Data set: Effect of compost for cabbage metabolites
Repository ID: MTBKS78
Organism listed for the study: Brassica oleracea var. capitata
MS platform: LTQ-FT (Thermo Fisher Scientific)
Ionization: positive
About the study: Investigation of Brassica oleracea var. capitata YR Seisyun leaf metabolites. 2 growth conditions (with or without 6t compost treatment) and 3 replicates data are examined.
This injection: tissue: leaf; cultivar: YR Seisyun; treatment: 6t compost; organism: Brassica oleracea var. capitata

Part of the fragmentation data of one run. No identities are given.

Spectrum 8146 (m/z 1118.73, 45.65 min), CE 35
s [>33%]: [1075.68, 877.62, 743.52]
m [8-33%]: [962.59, 930.89, 833.42, 948.75, 674.51, 764.33, 799.48]

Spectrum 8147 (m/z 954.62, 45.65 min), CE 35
s [>33%]: [613.56, 936.46, 935.84]
m [8-33%]: [825.15, 873.09, 375.93, 789.43, 791.34, 697.30, 763.33]

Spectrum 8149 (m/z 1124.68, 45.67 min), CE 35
s [>33%]: [1066.62, 1065.66]
m [8-33%]: [1106.66, 1105.75, 995.58]

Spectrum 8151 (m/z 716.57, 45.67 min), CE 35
s [>33%]: [604.35, 519.34, 603.33, 618.51, 439.46, 554.58, 689.39, 698.02, 536.25]
m [8-33%]: [672.40]

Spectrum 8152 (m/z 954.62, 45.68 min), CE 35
s [>33%]: [936.17, 613.48, 807.22]
m [8-33%]: [825.53, 937.90, 595.38, 936.79, 308.10]
w [<8%]: [695.54, 836.04]

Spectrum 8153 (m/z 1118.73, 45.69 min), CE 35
s [>33%]: [1091.66, 1008.67, 829.36, 877.33]
m [8-33%]: [654.51, 749.51, 783.69, 1090.60, 1028.38, 946.81]

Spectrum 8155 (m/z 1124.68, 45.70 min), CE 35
s [>33%]: [1066.66, 1065.71]
m [8-33%]: [1106.68, 1105.69]
w [<8%]: [994.64, 995.64]

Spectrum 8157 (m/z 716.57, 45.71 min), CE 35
s [>33%]: [604.41, 439.15, 698.47, 503.02, 554.43, 281.30, 656.26, 380.85, 429.17, 446.34]

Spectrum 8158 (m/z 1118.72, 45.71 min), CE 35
s [>33%]: [1091.58]
m [8-33%]: [683.50, 617.35, 652.71, 895.99, 1101.77, 985.86, 678.19, 729.46, 1073.75]

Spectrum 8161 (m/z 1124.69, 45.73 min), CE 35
s [>33%]: [1066.62, 1065.61]
m [8-33%]: [1106.64, 1105.59]
w [<8%]: [995.58, 994.59, 1038.66]

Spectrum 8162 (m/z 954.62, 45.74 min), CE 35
s [>33%]: [936.30, 824.43, 613.54]
m [8-33%]: [807.31, 825.52, 937.64, 789.37, 695.25, 749.49]
w [<8%]: [659.27]

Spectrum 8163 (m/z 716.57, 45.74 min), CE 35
s [>33%]: [554.44, 618.24, 519.31, 618.84]
m [8-33%]: [444.90, 607.44, 604.19, 341.04, 654.34, 513.65]

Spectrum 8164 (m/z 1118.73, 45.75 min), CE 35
s [>33%]: [782.79, 962.72, 1091.75, 454.52, 1091.03, 877.89, 1005.77, 833.44, 490.71]
m [8-33%]: [948.76]

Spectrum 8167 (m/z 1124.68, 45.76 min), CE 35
s [>33%]: [1066.64, 1065.64]
m [8-33%]: [1106.65, 1105.67]
w [<8%]: [995.56, 1038.54]

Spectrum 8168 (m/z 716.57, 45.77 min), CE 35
s [>33%]: [519.39, 697.75, 618.52, 554.34, 604.63, 575.43]
m [8-33%]: [390.08, 581.32, 448.27, 562.57]

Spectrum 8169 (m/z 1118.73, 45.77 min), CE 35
s [>33%]: [1091.47, 765.45, 1092.12, 1101.62]
m [8-33%]: [1008.74, 962.65, 790.82, 763.60, 696.73, 907.37]

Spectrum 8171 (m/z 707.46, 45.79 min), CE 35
s [>33%]: [595.49]
w [<8%]: [609.35, 613.59, 577.32, 519.28, 690.03]

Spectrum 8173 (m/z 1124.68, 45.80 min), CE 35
s [>33%]: [1066.63, 1065.65]
m [8-33%]: [1106.64, 1105.64]
w [<8%]: [995.67, 994.58, 1038.61]

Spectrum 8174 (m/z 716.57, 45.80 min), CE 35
s [>33%]: [554.32, 618.50]
m [8-33%]: [604.63, 267.17, 439.46, 551.09, 575.60, 684.19, 354.99, 699.22]

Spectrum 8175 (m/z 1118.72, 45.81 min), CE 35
s [>33%]: [1091.43, 602.47, 1036.29]
m [8-33%]: [1075.62, 1005.46, 1008.32, 982.29, 560.52, 985.24, 964.41]

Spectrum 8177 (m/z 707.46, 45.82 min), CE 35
s [>33%]: [595.59]
m [8-33%]: [613.42, 609.46, 594.94]
w [<8%]: [689.58, 539.50, 577.47]

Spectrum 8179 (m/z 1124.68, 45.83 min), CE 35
s [>33%]: [1065.65, 1066.63]
m [8-33%]: [1106.68, 1105.69, 994.57]
w [<8%]: [995.60, 1038.66]

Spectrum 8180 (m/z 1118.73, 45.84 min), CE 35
s [>33%]: [918.29, 1063.57, 652.53, 1090.74, 823.33, 991.51, 1007.58, 544.47, 866.16, 900.86]

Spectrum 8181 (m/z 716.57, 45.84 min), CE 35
s [>33%]: [604.33, 554.54, 503.38, 444.93, 575.51, 650.70]
m [8-33%]: [428.86, 618.49, 600.47, 546.42]

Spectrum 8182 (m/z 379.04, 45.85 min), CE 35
s [>33%]: [310.97]
m [8-33%]: [310.00]

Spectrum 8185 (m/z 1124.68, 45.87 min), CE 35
s [>33%]: [1066.65, 1065.65]
m [8-33%]: [1106.62, 1105.63, 995.65]
w [<8%]: [994.53]

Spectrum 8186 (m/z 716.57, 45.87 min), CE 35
s [>33%]: [554.41, 604.45, 618.33]
m [8-33%]: [575.28, 273.58, 616.28, 429.20, 505.37, 548.79, 522.24]

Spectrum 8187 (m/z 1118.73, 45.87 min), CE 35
s [>33%]: [1075.79, 1091.77, 877.66, 1074.75, 914.27]
m [8-33%]: [1101.68, 1099.11, 985.85, 980.48, 706.71]

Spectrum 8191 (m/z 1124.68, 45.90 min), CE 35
s [>33%]: [1065.70, 1066.66]
m [8-33%]: [1105.65, 1106.67]
w [<8%]: [994.57, 995.77, 1095.66]

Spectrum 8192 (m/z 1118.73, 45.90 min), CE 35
s [>33%]: [1091.43, 914.49, 588.56, 682.47, 768.60, 892.88, 910.63, 816.36]
m [8-33%]: [1049.54, 977.84]

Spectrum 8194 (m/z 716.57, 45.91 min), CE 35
s [>33%]: [554.47, 618.39, 698.46]
m [8-33%]: [575.58, 503.75, 536.68, 605.51, 445.19, 463.06, 303.21]

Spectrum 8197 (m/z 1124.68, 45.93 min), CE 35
s [>33%]: [1065.71, 1066.65]
m [8-33%]: [1105.71, 1106.68, 994.62]
w [<8%]: [995.65]

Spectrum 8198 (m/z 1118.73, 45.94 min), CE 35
s [>33%]: [1091.65, 883.26, 642.28, 1025.43, 819.97, 900.21, 881.87, 602.11, 935.27, 520.49]

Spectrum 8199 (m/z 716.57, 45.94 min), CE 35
s [>33%]: [698.45, 554.52, 604.45, 618.51, 575.59, 271.56, 586.36, 439.22]
m [8-33%]: [619.48, 319.51]

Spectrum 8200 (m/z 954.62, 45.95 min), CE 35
s [>33%]: [936.22, 613.34]
m [8-33%]: [806.70, 807.50, 697.50, 824.99, 512.54, 659.45, 837.43, 789.39]

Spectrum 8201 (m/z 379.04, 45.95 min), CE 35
s [>33%]: [310.99]
m [8-33%]: [310.01]

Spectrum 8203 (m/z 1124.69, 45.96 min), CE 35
s [>33%]: [1066.63, 1065.63]
m [8-33%]: [1105.76, 1106.68, 994.64]
w [<8%]: [995.64, 1096.76]

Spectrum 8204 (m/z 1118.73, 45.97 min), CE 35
s [>33%]: [1091.33, 1008.23, 916.95, 1077.58, 750.47, 928.43, 775.30, 956.52]
m [8-33%]: [1089.78, 877.26]

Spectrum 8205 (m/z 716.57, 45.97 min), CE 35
s [>33%]: [604.38, 554.29, 618.23, 632.14, 429.17, 208.96, 460.24, 596.47, 310.03, 589.51]

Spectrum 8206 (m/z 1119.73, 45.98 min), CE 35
s [>33%]: [1091.68, 1075.80, 1092.62, 962.51, 910.63, 878.84, 1008.40, 1101.74, 828.63, 878.00]

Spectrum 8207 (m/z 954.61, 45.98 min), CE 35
s [>33%]: [936.43]
m [8-33%]: [807.36, 613.24, 825.54, 937.80, 375.73, 613.85, 697.35, 752.21, 308.25]

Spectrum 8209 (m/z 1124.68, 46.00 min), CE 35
s [>33%]: [1065.69, 1066.63]
m [8-33%]: [1105.75, 1106.69]
w [<8%]: [994.58, 995.64]

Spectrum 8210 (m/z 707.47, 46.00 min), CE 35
s [>33%]: [595.53]
m [8-33%]: [609.46, 613.61]
w [<8%]: [577.50, 689.48]

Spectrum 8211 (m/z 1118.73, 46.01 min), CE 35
s [>33%]: [1091.59, 1013.25, 1008.68, 910.65, 1100.56]
m [8-33%]: [496.38, 833.57, 1007.20, 851.64, 445.41]

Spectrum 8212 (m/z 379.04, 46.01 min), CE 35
s [>33%]: [310.99]
m [8-33%]: [309.99]

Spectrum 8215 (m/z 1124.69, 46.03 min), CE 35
s [>33%]: [1066.68, 1065.68]
m [8-33%]: [1106.67, 1105.65]
w [<8%]: [995.69, 994.65, 1038.71]

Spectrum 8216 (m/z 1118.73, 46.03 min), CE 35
s [>33%]: [877.13, 1075.75, 884.77, 654.28, 910.81, 776.52, 894.23, 890.84, 962.79]
m [8-33%]: [948.83]

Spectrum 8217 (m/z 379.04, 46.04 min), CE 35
s [>33%]: [310.95]
m [8-33%]: [309.96]

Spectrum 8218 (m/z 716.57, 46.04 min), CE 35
s [>33%]: [554.39, 444.87, 604.43]
m [8-33%]: [618.63, 521.47, 494.98, 653.45, 459.33, 226.08, 519.52]

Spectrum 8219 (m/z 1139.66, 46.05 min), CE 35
s [>33%]: [1081.60, 1121.62]

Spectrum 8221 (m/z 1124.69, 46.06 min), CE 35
s [>33%]: [1066.69, 1065.70]
m [8-33%]: [1106.70, 1105.81, 995.65]
w [<8%]: [994.72]

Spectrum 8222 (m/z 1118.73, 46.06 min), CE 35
s [>33%]: [806.52, 1008.70, 573.33, 1090.57, 1031.63, 765.28, 1013.72, 908.34, 761.43, 1092.00]

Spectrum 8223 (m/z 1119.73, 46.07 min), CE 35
s [>33%]: [1091.75, 1075.72]
m [8-33%]: [1045.80, 688.51, 1009.80, 1008.49, 988.86, 763.72, 769.61, 782.65]

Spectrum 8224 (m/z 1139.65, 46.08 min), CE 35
s [>33%]: [1081.60, 1121.58]
w [<8%]: [1010.52]

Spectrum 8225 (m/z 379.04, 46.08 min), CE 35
s [>33%]: [310.98]
m [8-33%]: [310.01]

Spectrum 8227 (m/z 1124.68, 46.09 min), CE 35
s [>33%]: [1065.71, 1066.64]
m [8-33%]: [1105.68, 1106.68]
w [<8%]: [994.63, 995.67]

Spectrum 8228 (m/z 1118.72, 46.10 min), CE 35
s [>33%]: [1091.89, 894.39, 958.72, 1019.47, 1013.62, 1083.16, 988.17, 892.44]
m [8-33%]: [962.73, 1008.83]

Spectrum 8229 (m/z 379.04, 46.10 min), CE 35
s [>33%]: [310.98]
m [8-33%]: [310.00]

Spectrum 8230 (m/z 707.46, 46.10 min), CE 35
s [>33%]: [595.48]
w [<8%]: [613.69, 503.32, 559.20]

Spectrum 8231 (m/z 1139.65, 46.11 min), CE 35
s [>33%]: [1081.60, 1121.60]
w [<8%]: [1010.55]
